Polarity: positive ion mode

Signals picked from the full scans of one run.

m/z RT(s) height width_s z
415.211 740 4.6e1 7 -
182.966 741 3.6e1 8 -
261.213 741 1.6e1 3 -
703.347 741 4.8e1 8 -
357.287 741 3.2e1 6 -
128.954 742 2.0e1 7 -
113.021 742 2.9e1 15 -
698.393 742 1.9e1 6 -
100.016 743 1.5e1 20 -
703.358 743 3.9e1 7 -
112.519 744 1.7e1 3 -
137.971 745 1.5e1 6 -
130.971 746 1.7e1 5 -
184.986 747 4.5e1 8 -
335.246 748 3.9e1 4 -
539.289 749 6.9e1 7 -
143.964 749 3.3e1 5 -
263.229 750 4.1e1 5 -
337.261 750 3.0e1 4 -
540.285 750 2.7e1 4 -
544.301 751 5.4e1 6 -
433.214 751 3.1e1 11 -
578.233 751 1.6e1 4 -
355.272 751 3.8e1 7 -
288.632 751 2.7e1 5 -
141.960 751 2.6e1 4 -
289.628 752 2.8e1 6 -
621.229 752 1.9e1 7 -
158.000 752 1.8e1 8 -
141.000 752 2.5e1 5 -
130.970 753 1.5e1 5 -
149.026 755 4.6e1 6 -
140.995 755 2.0e1 5 -
128.956 756 1.8e1 5 -
145.958 756 1.5e1 7 -
141.966 757 4.5e1 8 -
243.877 758 1.8e1 3 -
517.356 759 1.9e1 3 -
115.970 760 3.0e1 12 -
112.523 761 2.2e1 18 -
241.876 761 2.0e1 4 -
149.026 761 1.9e1 7 -
113.021 762 2.6e1 10 -
110.023 762 3.2e1 19 -
142.993 762 1.5e1 4 -
143.964 763 3.6e1 11 -
158.964 764 4.6e1 19 -
622.326 765 1.9e1 4 -
154.966 765 1.8e1 6 -
588.326 765 2.0e1 5 -
115.971 766 3.0e1 17 -
113.968 766 2.7e1 5 -
158.004 766 2.0e1 4 -
143.962 768 3.2e1 4 -
243.880 768 1.8e1 8 -
335.245 768 5.7e1 13 -
182.962 769 2.5e1 4 -
143.966 770 3.4e1 4 -
338.266 770 6.4e1 5 -
115.969 771 2.9e1 7 -
113.971 771 2.8e1 7 -
140.997 771 2.5e1 7 -
139.993 771 5.7e1 11 -
471.222 771 5.7e1 6 -
563.161 772 3.2e1 9 -
100.018 772 1.7e1 10 -
489.234 772 5.9e1 4 1
112.521 772 2.6e1 17 -
433.212 772 1.7e1 4 -
137.967 772 1.6e1 9 -
336.252 772 1.5e1 4 -
510.272 773 2.8e1 3 -
531.238 773 6.7e1 7 -
548.329 773 3.7e1 3 -
491.246 774 6.0e1 11 -
184.987 774 5.0e1 8 -
567.173 774 2.0e1 6 -
473.245 775 4.0e1 5 -
145.954 775 1.6e1 4 -
338.267 776 7.5e1 5 -
158.962 776 3.3e1 6 -
338.260 776 7.4e1 4 -
546.287 776 5.3e1 4 -
565.174 776 3.2e1 9 -
182.963 777 2.8e1 6 -
223.988 777 2.2e1 5 -
128.951 777 1.5e1 5 -
510.318 778 8.2e1 6 -
827.868 779 1.8e1 4 -
101.078 779 1.5e1 3 -
334.302 779 3.4e1 3 -
271.079 780 5.1e1 6 -
588.322 780 4.2e1 6 -
855.447 780 4.0e1 5 -
789.355 780 2.1e1 7 -
503.249 780 2.0e1 4 -
269.073 780 1.7e1 5 -
623.314 780 1.6e1 4 -
142.993 780 1.5e1 7 -
875.466 780 6.5e1 4 1
464.194 780 5.4e1 5 2
926.371 780 4.7e1 8 -
829.392 780 4.2e1 7 -
900.405 780 2.9e1 3 2
273.072 780 2.4e1 7 -
928.372 780 2.1e1 4 -
931.373 780 1.8e1 5 -
901.911 781 6.8e1 5 2
901.411 781 6.8e1 8 2
271.187 781 2.7e1 6 -
303.684 781 2.3e1 4 -
902.914 781 4.1e1 9 -
975.361 781 3.4e1 9 -
547.355 781 1.7e1 4 -
241.872 781 1.6e1 5 -
660.319 782 5.7e1 5 -
143.964 782 4.8e1 10 -
694.413 782 3.5e1 11 -
903.398 782 3.2e1 8 -
634.376 782 1.9e1 5 -
158.965 782 2.9e1 9 -
110.022 782 2.8e1 11 -
165.991 782 1.9e1 7 -
467.696 783 1.5e1 4 -
186.973 784 3.0e1 3 -
145.958 784 1.7e1 7 -
141.957 784 2.5e1 4 -
115.968 785 2.8e1 10 -
113.968 785 2.3e1 11 -
139.991 785 5.9e1 54 -
742.423 785 5.5e1 7 -
975.378 785 3.0e1 6 -
533.378 786 3.9e1 4 -
892.487 786 3.9e1 5 -
415.216 786 1.5e1 6 -
271.184 786 4.4e1 6 -
748.386 786 4.2e1 5 -
927.363 786 4.1e1 11 -
713.432 786 3.9e1 5 -
869.394 786 1.6e1 6 -
489.335 786 1.5e1 6 -
117.965 786 1.5e1 6 -
901.420 787 5.5e1 3 -
902.406 787 5.2e1 4 -
546.353 787 5.2e1 6 -
100.515 787 5.0e1 7 -
464.200 787 4.5e1 7 -
596.253 787 2.4e1 4 -
911.402 787 1.6e1 4 -
902.898 787 2.5e1 3 -
140.997 787 2.5e1 10 -
101.076 788 1.7e1 10 -
930.381 788 1.5e1 5 -
926.361 788 3.4e1 5 -
353.256 789 8.1e1 6 -
143.968 789 3.9e1 5 -
335.241 789 4.2e1 4 -
492.136 789 1.7e1 7 -
140.999 791 3.5e1 4 -
141.960 791 3.3e1 5 -
143.964 793 4.8e1 26 -
223.987 793 2.5e1 5 -
142.990 793 1.7e1 6 -
435.229 793 7.5e1 10 -
158.966 793 2.4e1 9 -
110.023 794 2.5e1 14 -
338.268 795 6.8e1 5 -
775.446 795 1.6e1 4 -
115.970 795 3.1e1 17 -
263.232 796 4.4e1 6 -
515.286 796 2.9e1 5 -
165.989 796 1.9e1 10 -
491.144 797 5.1e1 13 -
241.876 797 1.9e1 8 -
100.016 797 1.6e1 3 -
140.964 797 1.9e1 4 -
184.984 799 5.2e1 15 -
493.137 800 1.6e1 3 -
779.391 801 7.1e1 7 -
182.968 801 3.9e1 5 -
335.248 801 3.9e1 7 -
775.452 801 2.1e1 2 -
375.232 801 1.8e1 5 -
577.373 802 2.6e1 7 -
223.984 802 1.6e1 7 -
531.231 803 3.6e1 4 -
780.403 803 4.7e1 9 -
140.998 803 3.2e1 11 -
546.348 804 3.6e1 4 -
158.964 804 2.2e1 7 -
313.260 804 2.1e1 3 -
639.108 804 1.5e1 6 -
243.879 805 2.3e1 4 -
925.433 805 2.1e1 5 -
542.154 805 1.8e1 7 -
336.314 805 6.8e1 5 -
483.240 805 6.0e1 2 -
112.523 805 2.7e1 34 -
627.410 805 1.6e1 3 -
145.959 805 1.6e1 5 -
